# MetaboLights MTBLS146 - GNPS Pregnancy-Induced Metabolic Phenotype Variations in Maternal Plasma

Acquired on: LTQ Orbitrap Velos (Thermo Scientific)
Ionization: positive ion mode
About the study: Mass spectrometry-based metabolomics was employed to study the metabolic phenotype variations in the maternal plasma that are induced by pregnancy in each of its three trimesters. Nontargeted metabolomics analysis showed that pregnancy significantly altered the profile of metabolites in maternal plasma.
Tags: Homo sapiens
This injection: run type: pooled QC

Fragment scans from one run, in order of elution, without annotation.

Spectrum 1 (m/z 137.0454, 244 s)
> 91.0849 13,
> 92.1185 3,
> 94.0931 5,
> 109.0774 33,
> 110.1268 3,
> 119.0062 100,
> 120.0715 11

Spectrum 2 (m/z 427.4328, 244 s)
> 339.6901 100,
> 395.2843 63,
> 395.9657 59,
> 413.4149 9

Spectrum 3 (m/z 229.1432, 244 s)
> 70.0788 5,
> 88.0865 3,
> 111.0900 7,
> 129.0538 30,
> 141.0885 5,
> 142.1133 27,
> 147.0641 36,
> 193.0960 12,
> 200.9751 3,
> 211.1354 100

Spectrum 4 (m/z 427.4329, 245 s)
> 340.1414 35,
> 394.7932 20,
> 395.7795 100,
> 413.4175 13

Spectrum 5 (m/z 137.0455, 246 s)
> 81.0874 13,
> 91.0102 16,
> 93.1136 14,
> 109.0509 43,
> 110.0813 5,
> 118.9696 100,
> 120.1027 8

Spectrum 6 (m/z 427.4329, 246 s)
> 338.9482 3,
> 339.7422 85,
> 357.4252 6,
> 394.8214 13,
> 395.7078 100,
> 413.4724 9

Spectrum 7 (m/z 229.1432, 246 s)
> 83.1006 4,
> 111.0723 6,
> 129.0687 30,
> 141.0938 4,
> 142.0795 27,
> 147.0516 36,
> 193.1068 12,
> 197.0624 3,
> 211.1103 100

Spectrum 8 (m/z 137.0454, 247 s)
> 91.0076 15,
> 93.0537 20,
> 95.0642 22,
> 109.0727 52,
> 110.1510 3,
> 118.9726 100,
> 120.0699 6

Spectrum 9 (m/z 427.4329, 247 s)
> 339.4199 58,
> 340.0452 56,
> 395.4770 100,
> 396.1849 30,
> 413.4146 12

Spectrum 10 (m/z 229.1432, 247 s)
> 70.0640 5,
> 88.0773 5,
> 111.0931 6,
> 129.0648 31,
> 141.1149 4,
> 142.0864 27,
> 147.0356 40,
> 193.1077 11,
> 201.0758 4,
> 211.1128 100

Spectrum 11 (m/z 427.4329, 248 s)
> 339.3826 73,
> 340.0022 100,
> 396.1865 46,
> 413.4095 20

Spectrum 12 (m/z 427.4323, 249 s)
> 357.4413 5,
> 394.9371 14,
> 395.6667 100,
> 413.4458 8

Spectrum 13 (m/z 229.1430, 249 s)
> 70.0865 5,
> 88.1186 5,
> 111.1351 6,
> 129.0776 32,
> 141.1036 5,
> 142.1162 24,
> 147.0416 41,
> 193.1242 11,
> 201.0915 3,
> 201.9646 5,
> 211.1285 100

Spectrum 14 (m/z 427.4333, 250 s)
> 340.0367 60,
> 395.4101 100,
> 396.1322 41

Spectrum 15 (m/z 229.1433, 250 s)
> 83.1180 4,
> 88.1241 4,
> 111.0861 6,
> 129.0987 32,
> 141.0952 5,
> 142.1374 24,
> 147.0629 39,
> 193.1348 13,
> 200.9128 3,
> 211.1269 100

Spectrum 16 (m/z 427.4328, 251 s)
> 340.2010 44,
> 395.4589 100,
> 396.1022 66,
> 413.4415 20

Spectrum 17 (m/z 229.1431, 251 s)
> 70.0792 4,
> 88.1226 4,
> 111.0825 7,
> 129.0678 33,
> 141.1149 4,
> 142.0923 23,
> 147.0487 41,
> 193.1124 13,
> 211.1169 100

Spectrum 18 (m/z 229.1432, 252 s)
> 111.1108 6,
> 129.1376 32,
> 141.1438 4,
> 142.1414 24,
> 147.0827 40,
> 193.1339 11,
> 211.1599 100

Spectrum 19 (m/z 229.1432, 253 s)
> 111.0926 5,
> 129.0894 33,
> 141.0893 4,
> 142.1100 24,
> 147.0901 39,
> 193.1427 11,
> 211.1461 100

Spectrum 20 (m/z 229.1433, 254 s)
> 111.1297 6,
> 129.0848 30,
> 141.1297 5,
> 142.1273 20,
> 147.0702 37,
> 193.1064 11,
> 211.1522 100,
> 211.8103 3

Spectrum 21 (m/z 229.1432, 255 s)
> 70.0781 4,
> 88.1129 5,
> 111.0783 5,
> 129.0645 32,
> 141.0829 4,
> 142.0878 24,
> 147.0436 39,
> 183.0840 3,
> 193.0845 11,
> 197.0184 3,
> 211.1298 100

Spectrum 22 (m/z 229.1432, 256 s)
> 70.0865 4,
> 88.0855 5,
> 101.1333 3,
> 111.1048 5,
> 129.0738 32,
> 141.1295 4,
> 142.1078 22,
> 147.0661 40,
> 193.0928 11,
> 211.1087 100

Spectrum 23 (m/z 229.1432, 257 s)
> 111.0990 6,
> 129.1383 33,
> 141.1475 5,
> 142.1399 22,
> 147.0851 39,
> 193.1319 13,
> 197.0404 3,
> 211.1592 100

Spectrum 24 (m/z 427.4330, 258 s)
> 340.2332 31,
> 395.7319 100

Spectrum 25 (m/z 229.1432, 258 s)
> 70.0839 4,
> 83.0778 4,
> 88.1160 6,
> 111.0724 6,
> 129.0584 33,
> 141.0800 5,
> 142.1040 23,
> 147.0578 42,
> 193.0851 12,
> 211.1311 100

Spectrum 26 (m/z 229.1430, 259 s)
> 70.0359 4,
> 83.0906 4,
> 88.0981 4,
> 111.0313 5,
> 129.0351 33,
> 141.0947 4,
> 142.0836 20,
> 147.0567 40,
> 193.0935 12,
> 197.0333 4,
> 211.0838 100

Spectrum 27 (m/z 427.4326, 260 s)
> 339.7545 100,
> 396.1860 28,
> 413.5080 9

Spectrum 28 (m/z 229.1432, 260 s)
> 70.0800 4,
> 88.0924 4,
> 111.1033 6,
> 129.0655 32,
> 141.1447 3,
> 142.0913 19,
> 147.0413 38,
> 193.1318 12,
> 211.1009 100

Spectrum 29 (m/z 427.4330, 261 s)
> 339.6887 100,
> 357.4278 9,
> 394.7960 16,
> 395.7506 99,
> 413.3860 9

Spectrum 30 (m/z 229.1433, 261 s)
> 70.0977 4,
> 83.1184 4,
> 88.1131 5,
> 111.1524 8,
> 129.0618 30,
> 141.1160 5,
> 142.0930 17,
> 147.0569 38,
> 193.0784 12,
> 197.1405 4,
> 211.1037 100

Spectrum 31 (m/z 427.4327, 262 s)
> 339.7022 100,
> 395.4528 88,
> 396.1115 34,
> 413.4225 8

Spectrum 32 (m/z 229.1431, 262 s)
> 88.1042 4,
> 111.1148 7,
> 129.1069 31,
> 141.1047 4,
> 142.1187 19,
> 147.0665 38,
> 193.0818 11,
> 211.1249 100

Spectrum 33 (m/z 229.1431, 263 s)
> 70.0802 3,
> 83.1146 4,
> 111.1142 6,
> 129.0724 33,
> 141.1090 4,
> 142.1241 18,
> 147.0647 41,
> 193.1079 12,
> 197.0103 3,
> 211.1398 100

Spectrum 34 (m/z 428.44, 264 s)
> 396.4667 100,
> 414.3583 9

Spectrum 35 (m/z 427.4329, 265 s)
> 283.7836 3,
> 340.2069 100,
> 394.6518 30,
> 396.2002 95,
> 413.4086 26,
> 414.4313 8

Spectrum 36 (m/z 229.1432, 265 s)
> 70.0850 4,
> 88.1144 5,
> 111.1281 6,
> 129.0839 36,
> 141.0939 4,
> 142.1160 19,
> 147.0666 42,
> 193.1310 13,
> 197.0222 3,
> 211.1120 100,
> 211.7564 5

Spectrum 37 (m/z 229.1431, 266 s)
> 70.1018 3,
> 111.0953 5,
> 129.1225 32,
> 141.1320 3,
> 142.1260 16,
> 147.0909 38,
> 193.1268 13,
> 211.1544 100

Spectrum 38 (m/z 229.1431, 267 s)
> 83.1108 4,
> 88.1064 4,
> 111.1026 6,
> 129.0573 32,
> 141.1088 5,
> 142.0951 17,
> 147.0686 39,
> 193.1242 11,
> 211.1263 100

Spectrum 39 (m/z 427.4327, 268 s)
> 357.4205 8,
> 395.4695 100,
> 396.1057 39,
> 413.4097 10

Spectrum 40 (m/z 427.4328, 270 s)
> 339.6815 98,
> 357.4243 8,
> 394.8010 14,
> 395.7224 100,
> 413.3959 9

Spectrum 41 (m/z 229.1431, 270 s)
> 83.0933 4,
> 111.0610 5,
> 129.0648 33,
> 141.1400 5,
> 142.1044 14,
> 147.0604 39,
> 193.1009 13,
> 211.1203 100

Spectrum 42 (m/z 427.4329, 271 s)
> 339.7078 100,
> 395.4023 45,
> 396.0086 61,
> 413.4126 10

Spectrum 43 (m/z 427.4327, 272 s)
> 338.8216 3,
> 357.4355 8,
> 395.3282 100,
> 395.9442 100,
> 413.3884 11

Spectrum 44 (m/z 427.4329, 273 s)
> 340.1273 100,
> 393.7861 5,
> 394.6657 36,
> 396.1217 96,
> 413.4455 38

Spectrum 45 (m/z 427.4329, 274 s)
> 338.8087 3,
> 339.7284 99,
> 357.4337 10,
> 394.8186 17,
> 395.7363 100,
> 413.4058 11

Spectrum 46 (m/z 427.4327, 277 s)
> 340.1874 100,
> 396.1799 93,
> 413.4241 41

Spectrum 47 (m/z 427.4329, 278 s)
> 339.6854 100,
> 357.4118 9,
> 394.4680 9,
> 413.4075 11

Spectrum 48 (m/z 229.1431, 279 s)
> 83.0870 3,
> 88.1097 4,
> 111.1098 7,
> 129.0643 33,
> 141.1259 4,
> 142.1058 13,
> 147.0824 37,
> 193.1259 12,
> 211.1339 100

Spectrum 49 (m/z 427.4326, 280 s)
> 340.1183 41,
> 395.6934 100,
> 413.4031 14

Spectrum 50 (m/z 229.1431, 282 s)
> 88.1227 4,
> 111.1148 6,
> 129.1022 33,
> 141.1487 4,
> 142.1288 12,
> 147.1271 40,
> 193.1428 12,
> 197.0899 3,
> 211.1409 100

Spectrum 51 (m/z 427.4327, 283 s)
> 339.7024 100,
> 395.4443 82,
> 396.1224 34,
> 413.4191 10

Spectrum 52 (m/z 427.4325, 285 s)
> 338.8829 3,
> 339.7792 99,
> 394.9035 20,
> 395.7887 100,
> 413.4189 10

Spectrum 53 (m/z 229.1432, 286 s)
> 88.1120 4,
> 111.0812 6,
> 129.0649 32,
> 141.1306 5,
> 142.0917 12,
> 147.0718 40,
> 193.1061 11,
> 211.0962 100

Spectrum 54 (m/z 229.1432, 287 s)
> 111.0811 5,
> 129.0697 31,
> 141.1042 4,
> 142.1328 10,
> 147.0981 38,
> 193.1185 12,
> 211.1207 100

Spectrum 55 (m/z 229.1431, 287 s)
> 88.1068 5,
> 111.1049 5,
> 129.1021 33,
> 141.1352 4,
> 142.1129 12,
> 147.0747 41,
> 193.1139 12,
> 197.1046 3,
> 211.1370 100

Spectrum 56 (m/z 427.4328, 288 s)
> 338.8101 4,
> 339.7599 100,
> 395.3935 46,
> 396.0027 59,
> 413.4436 12

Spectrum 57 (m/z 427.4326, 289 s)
> 340.1252 42,
> 394.6906 14,
> 395.7150 100,
> 413.4211 14

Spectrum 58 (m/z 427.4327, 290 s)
> 339.0134 4,
> 339.6992 100,
> 357.4340 8,
> 395.3060 76,
> 395.9657 79,
> 413.4271 10

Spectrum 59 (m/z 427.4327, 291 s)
> 339.4039 63,
> 340.0719 66,
> 395.3821 100,
> 396.1529 45,
> 413.4248 16

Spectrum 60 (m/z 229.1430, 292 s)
> 83.0920 4,
> 88.1112 3,
> 111.1065 6,
> 129.0985 30,
> 141.0996 4,
> 142.0849 10,
> 147.0568 39,
> 193.0981 12,
> 211.1373 100

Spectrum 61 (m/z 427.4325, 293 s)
> 340.1958 27,
> 395.6950 100,
> 413.4218 13

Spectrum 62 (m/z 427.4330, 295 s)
> 339.6944 100,
> 357.4385 9,
> 394.8269 16,
> 395.7211 100,
> 413.3550 9

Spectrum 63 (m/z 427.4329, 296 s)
> 339.6982 100,
> 357.4314 8,
> 395.4357 86,
> 396.1143 33,
> 413.4350 8
